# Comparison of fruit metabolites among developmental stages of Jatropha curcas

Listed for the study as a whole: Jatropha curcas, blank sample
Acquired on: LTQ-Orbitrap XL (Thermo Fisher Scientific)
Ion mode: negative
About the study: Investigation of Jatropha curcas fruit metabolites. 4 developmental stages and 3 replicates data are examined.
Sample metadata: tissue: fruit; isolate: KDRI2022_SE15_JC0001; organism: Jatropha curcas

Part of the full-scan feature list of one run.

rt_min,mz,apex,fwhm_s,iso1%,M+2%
18.23,484.038,1.4e5,8,-,-
18.25,617.127,8.2e5,13,28,31
18.25,930.259,7.1e5,13,46,11
18.25,1305.349,6.5e5,8,70,28
18.25,769.197,3.4e5,8,44,-
18.25,1125.088,3.1e5,8,43,16
18.25,735.155,2.7e5,12,46,-
18.25,461.108,1.8e5,12,23,-
18.25,759.168,1.7e5,8,37,-
18.25,491.119,1.5e5,13,-,-
18.28,1159.292,1.0e6,8,59,23
18.28,869.249,4.3e5,10,-,-
18.28,926.243,2.9e5,8,48,-
18.28,613.110,2.2e5,7,-,-
18.28,406.165,1.7e5,7,-,-
18.28,1157.187,1.6e5,7,107,-
18.28,797.103,1.4e5,8,-,-
18.31,333.119,2.3e5,11,-,-
18.31,891.197,1.6e5,8,-,-
18.31,864.101,1.6e5,7,-,-
18.31,986.306,1.5e5,10,51,-
18.31,1442.144,1.5e5,6,90,-
18.34,463.181,7.4e5,10,19,-
18.34,907.250,6.5e5,8,50,-
18.34,1151.570,4.9e5,8,32,-
18.34,293.124,4.8e5,10,-,-
18.34,566.025,3.5e5,11,74,-
18.34,738.080,3.4e5,6,59,-
18.34,421.171,3.3e5,8,20,-
18.34,674.201,2.8e5,6,-,-
18.34,1133.058,1.8e5,11,75,-
18.34,361.069,1.6e5,8,-,-
18.36,791.203,1.2e6,8,44,-
18.36,716.067,8.7e5,10,62,-
18.36,1433.141,5.5e5,8,72,36
18.36,1043.244,1.7e5,8,41,-
18.36,739.186,1.7e5,8,-,-
18.39,1008.133,2.6e5,8,105,-
18.39,235.024,2.0e5,15,-,-
18.39,900.068,1.6e5,10,58,-
